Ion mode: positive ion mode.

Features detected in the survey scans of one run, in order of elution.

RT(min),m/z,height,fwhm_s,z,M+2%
6.82,644.376,3.7e3,5,-,-
6.83,419.275,6.2e3,4,1,-
6.83,375.248,5.8e3,7,1,-
6.83,627.533,3.8e3,23,-,-
6.85,452.528,2.2e4,3,-,-
6.85,470.233,4.2e3,3,-,-
6.85,245.635,3.0e4,3,2,-
6.85,360.361,2.0e4,3,1,4
6.85,447.216,1.3e4,3,1,-
6.86,574.387,5.5e3,3,1,-
6.86,361.369,4.6e3,2,1,-
6.86,516.355,3.9e3,5,-,-
6.86,125.083,5.1e3,9,-,-
6.86,496.374,4.3e3,2,-,-
6.87,494.359,9.4e3,3,1,-
6.87,451.353,4.0e3,2,-,-
6.87,450.355,1.8e4,3,1,-
6.87,428.584,9.4e3,2,-,-
6.87,494.354,8.9e3,3,1,-
6.87,486.291,3.9e3,3,2,-
6.88,520.272,1.7e4,4,1,-
6.88,477.229,1.2e4,3,1,-
6.88,482.551,5.6e3,2,-,-
6.88,518.254,3.9e3,4,-,-
6.88,566.275,3.9e3,3,1,-
6.89,522.320,4.6e3,2,2,-
6.90,506.361,5.3e3,4,-,-
6.90,524.603,2.1e4,3,-,-
6.90,184.072,1.0e4,4,-,-
6.90,562.325,8.7e3,3,1,12
6.90,631.328,4.7e3,3,-,-
6.90,282.673,4.6e3,2,-,-
6.90,364.254,3.9e3,3,-,-
6.91,282.164,1.6e4,4,-,-
6.91,608.322,1.5e4,3,1,8
6.91,490.329,1.4e4,4,1,-
6.91,431.254,9.9e3,7,1,-
6.91,487.212,7.3e3,6,1,-
6.91,323.639,6.3e3,3,2,-
6.91,240.102,5.2e3,2,-,-
6.91,244.110,5.2e3,6,2,-
6.91,337.270,4.8e3,8,-,-
6.91,471.245,7.4e3,6,-,-
6.93,413.263,3.7e3,5,-,-
6.94,665.469,4.2e3,3,-,-
6.94,450.290,3.8e3,14,-,-
6.94,158.028,1.8e4,33,-,-
6.95,312.363,1.0e4,3,-,-
6.95,125.082,5.3e3,7,-,-
6.96,125.087,5.9e3,8,-,-
6.96,548.293,4.2e3,4,1,-
6.96,400.378,1.9e4,3,1,-
6.96,478.328,8.7e3,4,1,-
6.96,401.377,4.1e3,3,-,-
6.97,309.204,1.1e4,3,1,-
6.97,239.966,4.1e3,7,-,-
6.97,526.313,1.4e4,3,1,-
6.97,413.270,3.7e3,3,-,-
6.98,225.911,7.6e3,27,-,-
6.98,217.107,4.8e3,3,-,-
6.98,282.635,4.3e3,4,-,-
6.98,627.531,4.1e3,6,1,-
6.99,628.380,6.9e3,4,1,-
6.99,508.338,3.7e3,3,-,-
7.00,285.241,4.6e3,3,-,-
7.00,441.188,3.9e3,3,-,-
7.01,198.941,1.2e4,1,-,-
7.01,338.346,1.1e4,2,-,-
7.01,151.035,5.9e3,16,-,-
7.01,280.100,4.8e3,2,-,-
7.02,566.276,2.5e4,2,1,-
7.02,804.547,1.3e4,2,1,-
7.02,550.386,1.3e4,3,1,-
7.02,808.580,1.1e4,2,1,-
7.02,572.367,1.1e4,2,1,-
7.02,780.547,1.0e4,2,1,-
7.02,302.615,7.3e3,3,-,-
7.02,778.533,7.0e3,2,1,-
7.02,588.258,6.2e3,3,-,-
7.02,480.404,6.2e3,3,1,-
7.02,806.562,5.9e3,2,1,-
7.02,279.612,4.4e3,4,-,-
7.02,399.217,4.1e3,3,-,-
7.02,269.643,3.2e4,3,2,-
7.02,273.163,1.6e4,3,-,-
7.02,261.646,1.1e4,3,-,-
7.02,520.772,1.1e4,3,-,-
7.02,760.925,9.9e3,2,2,-
7.02,512.282,9.2e3,2,2,-
7.02,529.254,8.0e3,3,-,-
7.02,583.267,6.8e3,3,1,-
7.02,367.180,4.3e3,4,2,-
7.02,611.923,4.3e3,3,2,-
7.02,495.238,3.9e3,3,-,-
7.02,529.763,3.7e3,2,-,-
7.03,504.533,3.0e4,3,-,-
7.03,464.531,2.3e4,3,-,-
7.03,518.257,1.7e4,4,1,-
7.03,985.608,1.5e4,3,1,22
7.03,500.244,1.2e4,4,-,-
7.03,290.140,1.0e4,4,-,-
7.03,493.812,1.0e4,3,2,-
7.03,462.263,7.4e3,4,1,-
7.03,252.649,6.4e3,4,2,-
7.03,271.980,5.9e3,4,-,-
7.03,940.528,5.4e3,3,-,-
7.03,459.220,4.7e3,4,-,-
7.03,958.540,4.7e3,3,-,-
7.03,752.936,3.6e3,2,2,-
7.03,421.271,1.2e4,4,1,-
7.03,443.251,4.1e3,4,-,-
7.03,262.637,4.0e3,4,-,-
7.03,503.285,3.8e3,4,2,-
7.04,781.950,8.9e3,3,1,-
7.05,514.333,2.6e4,3,2,-
7.05,531.308,1.6e4,3,2,-
7.05,541.292,1.1e4,4,2,-
7.05,500.798,6.8e3,3,-,-
7.05,491.796,4.9e3,4,2,-
7.05,525.019,2.5e4,2,-,-
7.05,184.074,1.7e4,4,-,-
7.05,283.661,7.6e3,4,-,-
7.05,794.988,6.8e3,3,2,-
7.05,274.171,5.1e3,3,2,-
7.05,510.768,4.2e3,3,-,-
7.05,550.284,3.9e3,3,1,-
7.05,532.805,3.6e3,3,-,-
7.06,294.188,1.5e4,4,2,-
7.06,370.366,1.4e4,3,1,-
7.06,528.918,1.1e4,3,-,-
7.06,273.674,1.1e4,3,-,-
7.06,533.306,8.0e3,3,-,-
7.06,839.516,5.3e3,3,2,-
7.06,797.034,4.7e3,3,2,-
7.06,502.785,3.7e3,2,-,-
7.06,282.673,2.7e4,5,-,-
7.06,805.024,2.1e4,3,2,-
7.06,552.331,1.9e4,3,2,-
7.06,535.858,1.7e4,3,2,-
7.06,535.357,1.5e4,3,1,-
7.06,530.378,1.3e4,4,-,-
7.06,311.163,1.0e4,4,2,-
7.06,839.524,6.0e3,3,2,-
7.06,177.957,5.0e3,7,-,-
7.06,312.160,4.6e3,5,2,-
7.06,806.553,3.7e3,4,-,-
7.06,299.656,3.7e3,5,2,-
7.07,554.334,1.2e4,3,2,-
7.07,808.024,1.2e4,3,2,-
7.07,303.194,9.0e3,4,2,-
7.07,626.301,8.5e3,5,-,-
7.07,291.646,7.2e3,4,-,-
7.07,375.213,7.1e3,4,3,-
7.07,272.659,4.7e3,4,-,-
7.07,388.204,3.9e3,5,2,-
7.07,512.415,3.9e3,4,1,-
7.07,831.032,3.7e3,3,2,-
7.07,295.185,3.6e3,3,-,-
7.07,546.774,2.7e4,3,-,-
7.07,585.831,4.1e3,4,2,-
7.08,646.276,1.5e4,5,1,20
7.08,625.312,1.4e4,4,-,-
7.08,592.345,1.0e4,4,1,-
7.08,332.627,7.2e3,5,2,-
7.08,315.650,6.3e3,4,2,-
7.08,600.402,5.9e3,3,1,-
7.08,630.302,5.2e3,5,-,-
7.08,631.328,2.2e4,3,1,-
7.08,323.638,1.6e4,4,2,-
7.08,614.337,7.5e3,4,1,-
7.08,632.945,3.8e3,5,2,-
7.09,419.256,5.0e3,8,1,-
7.09,468.388,4.5e3,3,-,-
7.09,396.384,6.4e3,3,1,-
7.09,473.347,3.6e3,3,-,-
7.10,429.320,4.8e3,4,-,-
7.10,475.281,4.0e3,8,-,-
7.11,488.357,1.7e4,6,-,-
7.11,339.288,5.0e3,10,1,-
7.11,385.293,5.3e3,3,-,-
7.12,441.297,1.2e4,3,1,-
7.12,142.978,9.5e3,8,-,-
7.12,214.918,9.3e3,7,-,-
7.12,570.469,4.6e3,3,1,-
7.13,167.012,5.6e3,8,-,-
7.13,490.332,4.4e3,4,1,-
7.13,413.264,3.7e3,2,-,-
7.13,530.321,1.2e4,3,1,-
7.13,367.323,5.5e3,4,-,-
7.14,425.266,1.0e4,3,1,-
7.14,225.911,7.5e3,8,-,-
7.14,724.529,5.3e3,8,-,-
7.14,143.997,5.3e3,3,-,-
7.14,403.283,4.6e3,3,1,-
7.14,229.142,3.9e3,22,-,-
7.15,311.257,4.3e3,3,1,-
7.15,294.672,2.6e4,4,2,-
7.15,110.009,6.6e3,8,-,-
7.15,550.623,5.1e3,2,-,-
7.15,634.334,5.0e3,3,-,-
